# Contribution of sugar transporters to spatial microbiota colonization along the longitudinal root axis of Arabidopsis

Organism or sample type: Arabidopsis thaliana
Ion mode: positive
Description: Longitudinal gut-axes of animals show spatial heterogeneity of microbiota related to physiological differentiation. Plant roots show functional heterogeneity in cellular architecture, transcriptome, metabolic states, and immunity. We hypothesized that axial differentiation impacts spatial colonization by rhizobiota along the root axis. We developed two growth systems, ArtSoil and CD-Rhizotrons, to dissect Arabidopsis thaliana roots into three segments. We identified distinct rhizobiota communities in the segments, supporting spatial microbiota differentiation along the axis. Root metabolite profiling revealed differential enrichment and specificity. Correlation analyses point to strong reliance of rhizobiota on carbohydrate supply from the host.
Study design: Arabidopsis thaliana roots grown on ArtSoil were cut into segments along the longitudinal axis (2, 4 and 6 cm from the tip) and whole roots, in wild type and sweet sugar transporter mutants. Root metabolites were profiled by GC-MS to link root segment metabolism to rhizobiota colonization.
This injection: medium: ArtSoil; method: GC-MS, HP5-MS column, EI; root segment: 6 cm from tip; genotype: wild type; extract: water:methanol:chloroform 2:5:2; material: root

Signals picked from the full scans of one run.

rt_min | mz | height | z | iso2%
5.23 | 77.024 | 2.6e5 | 1 | -
5.23 | 184.046 | 1.7e5 | 1 | 4
5.23 | 134.048 | 1.3e5 | 1 | 4
5.23 | 214.058 | 7.2e4 | 1 | -
5.23 | 229.082 | 2.3e4 | 1 | 5
5.26 | 86.045 | 2.5e4 | - | -
5.26 | 73.049 | 7.1e5 | 1 | -
5.26 | 200.078 | 4.4e5 | 1 | 4
5.26 | 75.029 | 3.4e5 | - | -
5.26 | 68.997 | 8.2e4 | - | -
5.26 | 89.045 | 6.9e4 | 1 | -
5.26 | 108.029 | 5.7e4 | 1 | 45
5.26 | 80.035 | 5.1e4 | - | -
5.26 | 146.086 | 4.4e4 | - | -
5.26 | 88.060 | 4.3e4 | - | -
5.26 | 199.058 | 3.7e4 | - | -
5.26 | 76.028 | 2.7e4 | - | -
5.26 | 81.018 | 2.3e4 | - | -
5.28 | 148.073 | 3.1e4 | - | -
5.29 | 248.997 | 4.3e4 | 1 | -
5.29 | 266.029 | 2.1e4 | - | -
5.30 | 281.061 | 4.7e5 | 1 | 17
5.30 | 221.092 | 2.8e5 | 1 | 12
5.30 | 265.029 | 7.6e4 | - | -
5.30 | 263.121 | 4.6e4 | 1 | -
5.30 | 207.041 | 3.0e4 | - | -
5.30 | 133.021 | 2.9e4 | - | -
5.30 | 205.055 | 2.6e4 | - | -
5.30 | 192.992 | 2.3e4 | - | -
5.31 | 79.044 | 1.4e5 | - | -
5.37 | 132.088 | 2.8e4 | - | -
5.46 | 113.057 | 3.3e5 | 1 | 4
5.46 | 128.081 | 2.9e4 | 1 | -
5.53 | 281.062 | 5.5e4 | 1 | 18
5.56 | 73.049 | 2.6e5 | - | -
5.56 | 89.042 | 5.6e4 | 1 | 7
5.56 | 104.056 | 4.0e4 | - | -
5.56 | 74.048 | 3.6e4 | - | -
5.75 | 102.041 | 8.8e4 | 1 | 5
5.75 | 175.108 | 4.0e4 | 1 | 5
5.75 | 130.073 | 4.6e4 | - | -
5.83 | 152.058 | 1.8e5 | 1 | 4
5.83 | 166.074 | 2.9e4 | - | -
5.85 | 207.040 | 3.8e5 | 1 | 13
5.85 | 73.049 | 1.8e5 | - | -
5.85 | 295.114 | 1.0e5 | 1 | 18
5.85 | 191.008 | 2.2e4 | 1 | 29
6.05 | 209.036 | 1.1e5 | - | -
6.06 | 207.040 | 7.6e5 | - | -
6.06 | 295.114 | 2.0e5 | 1 | 17
6.06 | 208.041 | 1.6e5 | - | -
6.06 | 191.009 | 4.5e4 | 1 | 27
6.06 | 225.051 | 3.8e4 | 1 | 14
6.06 | 279.082 | 2.1e4 | 1 | 20
6.06 | 73.049 | 4.0e5 | 1 | -
6.06 | 77.024 | 1.8e5 | - | -
6.06 | 130.073 | 1.2e5 | - | -
6.06 | 134.048 | 1.1e5 | 1 | 4
6.06 | 199.070 | 7.5e4 | 1 | 5
6.06 | 107.021 | 6.2e4 | 1 | 3
6.06 | 184.046 | 6.2e4 | 1 | 4
6.06 | 110.025 | 3.2e4 | 1 | -
6.10 | 147.071 | 6.5e5 | 1 | -
6.10 | 73.049 | 6.2e5 | 1 | -
6.10 | 117.077 | 3.0e5 | 1 | 4
6.10 | 191.098 | 1.1e5 | - | -
6.10 | 190.090 | 9.6e4 | - | -
6.10 | 149.060 | 8.5e4 | - | -
6.10 | 66.023 | 4.3e4 | - | -
6.10 | 131.039 | 3.1e4 | 1 | -
6.10 | 133.044 | 3.0e4 | - | -
6.10 | 219.094 | 2.8e4 | 1 | 9
6.10 | 192.097 | 2.2e4 | - | -
6.13 | 131.093 | 1.3e5 | 1 | 4
6.13 | 184.046 | 5.0e4 | 1 | 4
6.13 | 110.025 | 4.6e4 | 1 | -
6.13 | 200.078 | 3.9e4 | 1 | 5
6.13 | 115.061 | 2.3e4 | 1 | -
6.20 | 173.105 | 4.1e4 | 1 | 5
6.20 | 117.040 | 2.7e4 | - | -
6.39 | 72.083 | 3.1e4 | - | -
6.46 | 154.037 | 4.0e4 | 1 | 5
6.54 | 105.037 | 2.7e4 | 1 | -
6.56 | 244.051 | 2.1e4 | 1 | 10
6.57 | 116.093 | 5.8e4 | 1 | 4
6.80 | 281.061 | 3.6e4 | 1 | 16
6.89 | 73.049 | 1.1e5 | 1 | -
7.01 | 147.071 | 2.9e6 | 1 | -
7.01 | 73.050 | 2.0e6 | - | -
7.01 | 133.055 | 8.9e5 | - | -
7.01 | 220.090 | 5.1e5 | 1 | 8
7.01 | 235.114 | 4.5e5 | 1 | 8
7.01 | 149.060 | 4.4e5 | - | -
7.01 | 75.031 | 3.0e5 | - | -
7.01 | 205.102 | 2.5e5 | 1 | 8
7.01 | 100.024 | 2.3e5 | 1 | 11
7.01 | 131.039 | 2.2e5 | - | -
7.01 | 190.079 | 2.1e5 | 1 | 8
7.01 | 146.085 | 2.1e5 | - | -
7.01 | 160.030 | 2.0e5 | 1 | 8
7.01 | 86.044 | 2.0e5 | 1 | -
7.01 | 74.050 | 1.9e5 | - | -
7.01 | 89.044 | 1.6e5 | 1 | 4
7.01 | 134.054 | 1.4e5 | - | -
7.01 | 72.040 | 1.2e5 | - | -
7.01 | 162.094 | 1.1e5 | - | -
7.01 | 71.992 | 1.0e5 | - | -
7.01 | 132.037 | 8.8e4 | - | -
7.01 | 103.048 | 8.1e4 | - | -
7.01 | 135.050 | 7.9e4 | - | -
7.01 | 69.977 | 6.8e4 | 1 | -
7.01 | 174.046 | 6.6e4 | - | -
7.01 | 150.057 | 5.8e4 | - | -
7.01 | 119.038 | 5.3e4 | - | -
7.01 | 86.008 | 4.7e4 | - | -
7.01 | 163.074 | 4.1e4 | - | -
7.01 | 117.022 | 3.8e4 | - | -
7.01 | 148.179 | 3.3e4 | - | -
7.01 | 115.007 | 3.3e4 | - | -
7.01 | 61.017 | 2.8e4 | - | -
7.01 | 151.050 | 2.7e4 | - | -
7.01 | 60.033 | 2.5e4 | - | -
7.01 | 66.023 | 2.5e4 | - | -
7.01 | 76.030 | 2.2e4 | - | -
7.01 | 117.054 | 2.2e4 | - | -
7.03 | 268.009 | 3.9e4 | - | -
7.03 | 269.004 | 2.9e4 | 1 | -
7.04 | 355.083 | 1.8e5 | 1 | 23
7.04 | 267.009 | 1.5e5 | - | -
7.35 | 180.090 | 3.9e4 | 1 | 4
7.40 | 281.061 | 3.1e5 | 1 | 16
7.40 | 147.071 | 2.3e5 | 1 | -
7.40 | 73.049 | 1.2e5 | 1 | -
7.40 | 369.135 | 1.1e5 | 1 | 22
7.40 | 265.029 | 3.6e4 | 1 | 24
7.40 | 149.061 | 2.8e4 | - | -
7.40 | 248.997 | 2.5e4 | - | -
7.40 | 207.039 | 2.3e4 | 1 | 15
7.44 | 241.056 | 1.7e5 | 1 | 8
7.44 | 163.066 | 2.9e4 | 1 | 9
7.55 | 73.050 | 1.8e6 | - | -
7.55 | 132.089 | 1.4e6 | 1 | 4
7.55 | 89.044 | 2.4e5 | 1 | 4
7.55 | 74.050 | 1.6e5 | - | -
7.55 | 75.034 | 1.2e5 | - | -
7.55 | 103.060 | 4.1e4 | - | -
7.55 | 191.122 | 3.7e4 | 1 | 8
7.55 | 86.045 | 2.8e4 | 1 | -
7.55 | 102.040 | 2.4e4 | - | -
7.80 | 228.075 | 1.2e6 | 1 | 4
7.80 | 73.050 | 1.0e6 | 1 | -
7.80 | 110.025 | 4.9e5 | 1 | -
7.80 | 184.047 | 4.7e5 | 1 | 3
7.80 | 134.048 | 4.2e5 | 1 | -
7.80 | 77.025 | 3.9e5 | 1 | -
7.80 | 75.030 | 1.7e5 | - | -
7.80 | 68.997 | 1.6e5 | - | -
7.80 | 136.028 | 8.8e4 | 1 | 3
7.80 | 285.098 | 7.2e4 | 1 | 5
7.80 | 118.052 | 3.6e4 | - | -
7.80 | 130.073 | 2.6e4 | - | -
7.80 | 63.008 | 2.6e4 | - | -
7.80 | 60.027 | 2.2e4 | - | -
7.80 | 116.056 | 2.1e4 | - | -
7.80 | 72.041 | 2.4e4 | - | -
7.84 | 281.061 | 7.0e4 | 1 | 15
7.84 | 369.135 | 2.3e4 | 1 | 25
7.87 | 144.125 | 2.2e4 | 1 | 6
8.04 | 189.094 | 4.8e4 | 1 | 11
8.04 | 147.071 | 3.2e5 | 1 | -
8.04 | 281.062 | 2.8e5 | 1 | 16
8.04 | 73.049 | 1.2e5 | - | -
8.04 | 369.136 | 8.8e4 | 1 | 22
8.04 | 149.061 | 3.7e4 | - | -
8.04 | 265.029 | 3.0e4 | 1 | 21
8.06 | 174.119 | 3.6e4 | 1 | 8
8.15 | 73.049 | 8.6e4 | 1 | -
8.19 | 179.059 | 7.9e4 | 1 | 4
8.19 | 135.067 | 5.5e4 | 1 | 4
8.19 | 77.037 | 3.8e4 | - | -
8.20 | 105.037 | 4.4e4 | 1 | -
8.29 | 175.154 | 9.7e4 | 1 | 1
8.32 | 116.056 | 2.6e4 | - | -
8.34 | 117.041 | 2.1e4 | 1 | 6
8.39 | 84.083 | 2.4e4 | 1 | -
8.44 | 174.119 | 9.3e4 | 1 | 7
8.51 | 71.087 | 2.2e4 | - | -
8.53 | 73.050 | 3.6e6 | 1 | -
8.53 | 147.071 | 1.7e6 | 1 | -
8.53 | 301.081 | 1.7e6 | 1 | 4
8.53 | 205.114 | 6.3e5 | 1 | -
8.53 | 117.040 | 4.4e5 | 1 | 11
8.53 | 133.018 | 4.1e5 | 1 | -
8.53 | 133.049 | 3.3e5 | 1 | -
8.53 | 149.058 | 2.8e5 | - | -
8.53 | 218.123 | 2.6e5 | 1 | 8
8.53 | 75.037 | 2.3e5 | - | -
8.53 | 131.040 | 1.9e5 | - | -
8.53 | 103.060 | 1.6e5 | 1 | 6
8.53 | 191.096 | 1.6e5 | 1 | -
